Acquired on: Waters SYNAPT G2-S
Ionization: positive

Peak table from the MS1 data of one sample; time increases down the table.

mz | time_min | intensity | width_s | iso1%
470.322 | 2.90 | 1.5e3 | 30 | -
753.113 | 2.90 | 1.1e3 | 16 | -
368.425 | 2.90 | 1.0e3 | 21 | -
372.309 | 2.98 | 3.5e3 | 16 | -
693.159 | 2.98 | 3.3e3 | 38 | -
197.129 | 2.98 | 2.6e3 | 80 | -
370.294 | 2.98 | 2.2e3 | 21 | -
249.134 | 2.98 | 2.1e3 | 144 | -
137.108 | 2.98 | 1.8e3 | 30 | -
319.115 | 2.98 | 1.4e3 | 17 | -
519.290 | 2.98 | 1.3e3 | 38 | -
614.183 | 2.98 | 1.0e3 | 35 | -
261.130 | 3.04 | 6.1e3 | 21 | -
169.133 | 3.04 | 3.9e3 | 115 | -
143.082 | 3.04 | 3.0e3 | 25 | -
350.186 | 3.04 | 1.9e3 | 38 | -
278.108 | 3.04 | 1.4e3 | 30 | -
157.100 | 3.04 | 1.2e3 | 42 | -
123.092 | 3.04 | 1.1e3 | 21 | -
125.071 | 3.10 | 6.9e3 | 25 | -
109.076 | 3.10 | 5.9e3 | 17 | -
150.113 | 3.10 | 5.5e3 | 16 | -
273.059 | 3.10 | 3.3e3 | 25 | -
139.087 | 3.10 | 3.1e3 | 25 | -
151.087 | 3.10 | 3.0e3 | 26 | -
229.156 | 3.10 | 2.8e3 | 47 | -
500.236 | 3.10 | 2.7e3 | 16 | -
751.229 | 3.10 | 2.6e3 | 73 | -
503.258 | 3.10 | 1.1e3 | 17 | -
482.271 | 3.19 | 5.8e3 | 51 | -
263.096 | 3.19 | 3.5e3 | 30 | -
550.626 | 3.19 | 3.4e3 | 283 | -
169.098 | 3.19 | 3.2e3 | 33 | -
561.365 | 3.19 | 1.3e3 | 21 | -
309.218 | 3.19 | 1.1e3 | 63 | -
480.342 | 3.25 | 1.8e3 | 17 | -
514.307 | 3.25 | 1.7e3 | 68 | -
181.170 | 3.25 | 1.5e3 | 68 | -
363.215 | 3.33 | 2.8e3 | 26 | -
308.184 | 3.33 | 1.0e3 | 30 | -
159.117 | 3.33 | 9.1e2 | 25 | -
567.323 | 3.39 | 7.0e3 | 21 | -
548.365 | 3.39 | 5.7e3 | 25 | -
547.220 | 3.39 | 5.5e3 | 25 | 32
550.384 | 3.39 | 4.1e3 | 21 | -
538.384 | 3.39 | 2.9e3 | 25 | -
552.399 | 3.39 | 2.5e3 | 35 | -
571.279 | 3.39 | 2.4e3 | 84 | -
562.367 | 3.39 | 1.3e3 | 30 | -
453.170 | 3.39 | 1.0e3 | 38 | -
119.035 | 3.47 | 4.6e3 | 25 | -
487.277 | 3.47 | 4.2e3 | 26 | -
497.302 | 3.47 | 3.2e3 | 33 | -
507.246 | 3.47 | 2.8e3 | 21 | -
444.365 | 3.47 | 2.8e3 | 16 | -
515.311 | 3.47 | 2.5e3 | 38 | -
191.022 | 3.47 | 2.4e3 | 16 | -
131.002 | 3.47 | 2.3e3 | 16 | -
786.602 | 3.47 | 1.9e3 | 52 | -
538.162 | 3.47 | 1.2e3 | 152 | -
552.237 | 3.54 | 5.3e3 | 30 | -
608.231 | 3.54 | 3.7e3 | 59 | -
590.192 | 3.54 | 3.5e3 | 25 | -
332.243 | 3.54 | 3.2e3 | 35 | -
780.148 | 3.54 | 2.4e3 | 94 | -
574.217 | 3.54 | 2.3e3 | 77 | -
707.127 | 3.54 | 1.8e3 | 97 | -
450.265 | 3.54 | 1.7e3 | 59 | -
540.278 | 3.54 | 1.6e3 | 21 | -
335.236 | 3.54 | 1.2e3 | 21 | -
599.436 | 3.60 | 4.6e3 | 30 | -
440.335 | 3.60 | 4.5e3 | 30 | -
508.337 | 3.60 | 3.0e3 | 35 | -
619.271 | 3.60 | 3.0e3 | 59 | -
125.000 | 3.60 | 2.9e3 | 38 | -
594.282 | 3.60 | 2.7e3 | 59 | 45
594.303 | 3.60 | 1.7e3 | 17 | -
139.050 | 3.60 | 1.4e3 | 16 | -
215.140 | 3.60 | 1.3e3 | 17 | -
564.272 | 3.60 | 1.3e3 | 35 | -
158.117 | 3.60 | 1.2e3 | 21 | -
258.110 | 3.60 | 1.1e3 | 26 | -
356.069 | 3.60 | 1.0e3 | 42 | -
416.335 | 3.68 | 4.4e3 | 46 | 27
592.253 | 3.68 | 3.9e3 | 85 | -
781.146 | 3.68 | 2.1e3 | 157 | -
568.262 | 3.68 | 1.7e3 | 72 | -
508.302 | 3.68 | 1.5e3 | 38 | -
576.277 | 3.68 | 1.4e3 | 47 | -
386.277 | 3.68 | 1.3e3 | 26 | -
482.358 | 3.74 | 5.8e3 | 30 | -
564.303 | 3.74 | 5.6e3 | 33 | -
414.320 | 3.74 | 4.3e3 | 47 | 44
705.129 | 3.74 | 2.8e3 | 106 | 65
584.239 | 3.74 | 1.6e3 | 64 | -
239.105 | 3.74 | 1.5e3 | 30 | -
651.529 | 3.74 | 1.3e3 | 21 | -
508.280 | 3.82 | 5.4e3 | 21 | -
627.531 | 3.82 | 4.7e3 | 21 | 54
625.515 | 3.82 | 2.8e3 | 17 | -
688.197 | 3.82 | 2.0e3 | 215 | -
722.501 | 3.82 | 1.6e3 | 68 | -
836.537 | 3.82 | 1.5e3 | 30 | -
484.281 | 3.89 | 5.9e3 | 30 | -
385.272 | 3.89 | 5.6e3 | 122 | -
548.272 | 3.89 | 4.6e3 | 42 | -
468.307 | 3.89 | 4.4e3 | 30 | -
195.113 | 3.89 | 3.7e3 | 30 | -
779.147 | 3.89 | 2.9e3 | 106 | -
623.501 | 3.89 | 2.0e3 | 47 | -
530.303 | 3.89 | 1.8e3 | 82 | -
227.181 | 3.89 | 1.2e3 | 38 | -
524.272 | 3.97 | 7.2e3 | 33 | -
464.311 | 3.97 | 6.3e3 | 26 | -
213.123 | 3.97 | 5.7e3 | 21 | -
578.203 | 3.97 | 5.6e3 | 30 | -
599.500 | 3.97 | 3.9e3 | 26 | -
808.510 | 3.97 | 1.9e3 | 25 | -
486.501 | 3.97 | 1.8e3 | 324 | -
558.234 | 4.03 | 6.4e3 | 21 | -
602.265 | 4.03 | 5.9e3 | 33 | 25
500.275 | 4.03 | 5.3e3 | 35 | 29
462.297 | 4.03 | 4.5e3 | 30 | -
506.262 | 4.03 | 4.5e3 | 30 | -
556.216 | 4.03 | 4.1e3 | 25 | -
602.203 | 4.03 | 4.0e3 | 38 | 33
562.229 | 4.03 | 3.9e3 | 35 | 57
388.304 | 4.03 | 3.7e3 | 25 | -
482.268 | 4.03 | 3.6e3 | 64 | -
624.319 | 4.03 | 1.5e3 | 30 | -
340.292 | 4.03 | 1.5e3 | 30 | -
493.202 | 4.03 | 1.4e3 | 30 | -
540.308 | 4.03 | 1.3e3 | 46 | -
437.237 | 4.03 | 1.2e3 | 51 | -
112.896 | 4.03 | 1.2e3 | 26 | -
309.218 | 4.03 | 1.2e3 | 21 | -
481.230 | 4.03 | 1.1e3 | 26 | -
548.309 | 4.09 | 7.4e3 | 35 | 19
828.547 | 4.09 | 6.1e3 | 21 | 42
485.262 | 4.09 | 5.9e3 | 30 | 28
501.235 | 4.09 | 5.7e3 | 35 | -
818.508 | 4.09 | 5.3e3 | 26 | 50
822.539 | 4.09 | 5.2e3 | 25 | -
267.058 | 4.09 | 5.1e3 | 21 | -
794.506 | 4.09 | 4.6e3 | 26 | 48
527.091 | 4.09 | 4.3e3 | 21 | -
516.246 | 4.09 | 4.2e3 | 21 | -
177.033 | 4.09 | 3.9e3 | 30 | -
538.231 | 4.09 | 3.6e3 | 25 | -
289.039 | 4.09 | 3.6e3 | 21 | -
546.297 | 4.09 | 3.3e3 | 43 | -
586.230 | 4.09 | 3.1e3 | 43 | -
824.548 | 4.09 | 2.9e3 | 25 | -
848.547 | 4.09 | 2.7e3 | 30 | -
386.287 | 4.09 | 2.7e3 | 26 | -
590.357 | 4.09 | 2.4e3 | 21 | -
460.281 | 4.09 | 2.3e3 | 47 | -
632.236 | 4.09 | 2.2e3 | 59 | -
845.696 | 4.09 | 2.0e3 | 21 | -
817.665 | 4.09 | 1.8e3 | 54 | -
620.271 | 4.09 | 1.7e3 | 54 | -
327.067 | 4.09 | 1.5e3 | 21 | -
457.230 | 4.09 | 1.5e3 | 56 | -
831.678 | 4.09 | 1.5e3 | 16 | -
787.602 | 4.09 | 1.2e3 | 21 | -
305.014 | 4.17 | 5.8e3 | 25 | -
661.268 | 4.17 | 5.2e3 | 30 | -
320.988 | 4.17 | 4.9e3 | 25 | -
556.279 | 4.17 | 4.9e3 | 26 | -
588.339 | 4.17 | 4.2e3 | 17 | -
343.044 | 4.17 | 4.1e3 | 25 | -
677.244 | 4.17 | 4.0e3 | 30 | -
502.348 | 4.17 | 3.6e3 | 17 | -
288.216 | 4.17 | 3.0e3 | 26 | -
576.339 | 4.17 | 2.8e3 | 26 | -
726.096 | 4.17 | 2.6e3 | 26 | -
710.122 | 4.17 | 2.4e3 | 21 | -
681.237 | 4.17 | 2.4e3 | 26 | -
220.133 | 4.17 | 1.9e3 | 30 | -
205.064 | 4.17 | 1.9e3 | 21 | -
549.274 | 4.17 | 1.4e3 | 47 | -
103.955 | 4.17 | 1.3e3 | 89 | -
523.220 | 4.24 | 7.2e3 | 25 | -
565.310 | 4.24 | 6.8e3 | 52 | -
507.248 | 4.24 | 6.6e3 | 25 | -
280.094 | 4.24 | 3.9e3 | 30 | -
296.063 | 4.24 | 3.8e3 | 17 | -
586.324 | 4.24 | 3.5e3 | 30 | -
697.213 | 4.24 | 2.6e3 | 30 | -
166.072 | 4.24 | 2.5e3 | 26 | -
532.335 | 4.24 | 2.2e3 | 21 | -
452.276 | 4.24 | 2.2e3 | 30 | -
105.110 | 4.24 | 2.1e3 | 68 | -
563.215 | 4.24 | 1.8e3 | 30 | -
365.277 | 4.24 | 1.2e3 | 47 | -
583.325 | 4.32 | 6.3e3 | 38 | -
521.271 | 4.32 | 2.7e3 | 56 | -
551.630 | 4.32 | 1.6e3 | 274 | -
536.242 | 4.38 | 5.2e3 | 42 | 32
111.055 | 4.38 | 4.0e3 | 16 | -
